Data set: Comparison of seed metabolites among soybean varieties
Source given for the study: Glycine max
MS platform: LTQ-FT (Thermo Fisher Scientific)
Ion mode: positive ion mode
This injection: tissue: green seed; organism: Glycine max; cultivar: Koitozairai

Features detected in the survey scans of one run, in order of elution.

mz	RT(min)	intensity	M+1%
304.157	11.59	3.5e3	-
377.041	11.59	9.5e2	-
541.281	11.59	8.4e2	-
666.133	11.63	3.6e3	-
474.218	11.63	2.8e3	-
173.128	11.63	9.9e2	-
1118.774	11.68	1.3e3	73
609.266	11.68	1.3e3	-
304.641	11.68	9.0e2	-
378.016	11.77	1.2e3	-
376.019	12.01	1.1e3	-
641.149	12.05	5.9e3	21
235.181	12.05	5.2e3	18
641.127	12.05	1.6e3	-
173.128	12.05	1.5e3	-
304.637	12.05	9.6e2	-
1139.569	12.05	9.4e2	-
320.592	12.08	6.8e3	-
320.588	12.08	6.6e3	-
160.548	12.08	5.9e3	-
492.157	12.08	4.2e3	-
321.605	12.08	4.0e3	-
320.595	12.08	3.8e3	-
320.598	12.08	2.9e3	-
1101.578	12.08	1.5e3	-
609.241	12.08	1.2e3	-
612.209	12.08	1.1e3	-
376.053	12.08	8.5e2	-
438.211	12.11	1.9e3	-
360.150	12.20	1.2e3	-
1139.614	12.20	9.0e2	-
323.183	12.29	2.6e3	-
551.352	12.29	2.2e3	-
469.354	12.29	1.7e3	-
540.612	12.29	1.5e3	-
810.963	12.29	1.2e3	-
416.119	12.39	5.8e3	-
416.107	12.39	1.2e3	-
376.019	12.39	1.1e3	-
541.281	12.39	1.1e3	-
811.374	12.39	8.0e2	-
420.186	12.44	3.6e3	-
438.198	12.44	2.9e3	-
811.444	12.48	8.6e2	-
378.016	12.58	1.2e3	-
450.210	12.63	3.5e3	-
810.397	12.68	1.0e3	92
198.185	12.68	9.0e2	-
611.934	12.73	3.9e3	84
391.284	12.78	2.8e3	21
378.015	12.83	1.1e3	-
235.180	12.92	6.0e3	-
551.352	12.92	1.7e3	-
540.947	13.07	1.8e3	-
1118.774	13.07	1.3e3	-
266.232	13.12	8.4e2	-
438.197	13.16	3.3e3	-
420.186	13.16	3.1e3	-
551.854	13.16	1.4e3	40
485.124	13.21	5.4e3	22
485.150	13.21	3.8e3	-
242.566	13.21	1.8e3	-
267.144	13.21	1.4e3	-
1052.983	13.21	1.1e3	-
242.568	13.21	9.5e2	-
810.394	13.21	9.1e2	124
391.288	13.26	1.4e3	-
552.143	13.31	4.3e3	-
376.019	13.36	1.4e3	-
235.180	13.40	6.5e3	-
378.016	13.40	1.3e3	-
235.173	13.40	8.6e2	-
377.041	13.45	1.0e3	-
1118.637	13.50	1.1e3	36
785.154	13.50	8.6e2	-
499.156	13.55	2.5e3	28
245.065	13.55	1.2e3	-
1124.682	13.55	8.5e2	-
413.166	13.69	2.5e3	-
1123.678	13.74	1.4e3	-
784.552	13.74	8.2e2	-
540.612	13.79	1.5e3	-
609.269	13.79	1.2e3	-
624.286	13.84	6.6e3	24
469.354	13.84	1.4e3	-
624.261	13.89	4.5e3	60
311.108	13.89	1.1e3	-
376.019	13.93	1.3e3	-
1139.702	13.93	8.2e2	-
166.085	13.97	1.5e3	-
155.560	13.97	1.3e3	-
380.032	14.02	5.2e3	-
556.364	14.02	1.7e3	-
312.125	14.02	1.2e3	-
380.025	14.02	8.2e2	-
207.113	14.06	4.5e3	-
166.086	14.06	4.1e3	-
166.082	14.06	1.1e3	-
207.110	14.06	9.6e2	-
235.181	14.09	6.2e3	-
311.110	14.09	3.7e3	-
166.087	14.09	3.7e3	-
155.560	14.09	1.9e3	-
1267.784	14.09	1.8e3	-
312.131	14.09	1.2e3	-
621.241	14.13	5.3e3	-
155.561	14.13	2.6e3	-
610.234	14.13	8.9e2	-
485.140	14.25	1.3e3	-
811.377	14.25	8.2e2	-
220.117	14.30	2.4e3	-
376.124	14.30	1.4e3	-
1119.778	14.30	1.0e3	-
235.180	14.34	6.4e3	13
378.016	14.34	1.3e3	-
249.206	14.34	1.2e3	-
1101.534	14.34	1.1e3	-
220.118	14.39	6.3e3	-
220.120	14.39	1.8e3	-
980.939	14.48	1.5e3	-
1119.693	14.48	1.2e3	-
380.032	14.67	5.4e3	-
626.279	14.67	1.1e3	-
408.114	14.72	1.7e3	-
981.191	14.72	1.2e3	-
385.227	14.77	1.4e3	-
198.185	14.77	8.2e2	-
385.728	14.81	1.7e3	-
378.016	14.81	1.3e3	-
266.232	14.81	1.2e3	-
391.087	14.86	1.7e3	-
376.019	14.86	1.3e3	-
377.041	14.91	1.4e3	-
773.750	14.91	1.1e3	-
810.895	14.91	9.0e2	-
380.032	14.95	6.0e3	-
702.297	14.95	2.8e3	-
784.952	14.95	2.4e3	-
438.198	14.95	2.3e3	-
772.949	14.95	1.2e3	207
773.327	15.00	5.0e3	30
702.263	15.00	1.2e3	-
608.274	15.00	8.7e2	-
966.184	15.04	1.5e3	118
966.435	15.04	1.4e3	-
810.393	15.04	1.0e3	-
266.233	15.09	1.2e3	-
1120.730	15.18	2.2e3	-
980.689	15.18	2.1e3	-
980.439	15.18	2.0e3	-
376.019	15.18	1.3e3	-
965.935	15.18	1.2e3	-
408.115	15.18	1.1e3	-
1118.639	15.18	1.1e3	79
434.140	15.27	2.0e3	-
540.947	15.27	2.0e3	-
434.180	15.27	1.6e3	-
434.153	15.32	3.3e3	-
434.173	15.32	2.6e3	-
981.191	15.32	1.5e3	-
773.750	15.32	1.4e3	-
784.753	15.36	2.6e3	-
773.348	15.36	1.9e3	-
773.148	15.36	1.8e3	-
966.933	15.36	1.2e3	-
474.174	15.41	2.5e3	-
551.854	15.41	1.4e3	-
810.349	15.41	1.0e3	-
378.016	15.45	1.4e3	-
391.288	15.45	1.4e3	-
266.232	15.45	1.1e3	-
378.139	15.50	3.2e3	-
249.206	15.50	1.4e3	-
772.948	15.50	9.7e2	-
236.184	15.55	1.5e3	-
374.108	15.55	1.4e3	-
376.032	15.55	1.2e3	-
357.081	15.55	1.2e3	-
380.038	15.55	1.1e3	-
785.154	15.60	1.5e3	-
391.284	15.64	2.5e3	-
784.553	15.64	1.7e3	-
376.028	15.69	2.7e3	14
1147.759	15.69	1.2e3	-
541.282	15.69	1.2e3	-
304.634	15.69	1.1e3	-
1139.654	15.73	4.8e3	-
378.016	15.73	1.7e3	-
377.041	15.73	1.3e3	-
376.048	15.73	1.2e3	-
382.030	15.73	8.3e2	-
235.181	15.78	6.7e3	-
469.354	15.83	1.9e3	-
540.612	15.83	1.9e3	-
785.353	15.83	1.4e3	-
376.024	15.83	1.2e3	-
1119.818	15.83	1.0e3	-
1119.728	15.87	6.2e3	-
406.153	15.87	3.2e3	-
406.171	15.87	2.9e3	-
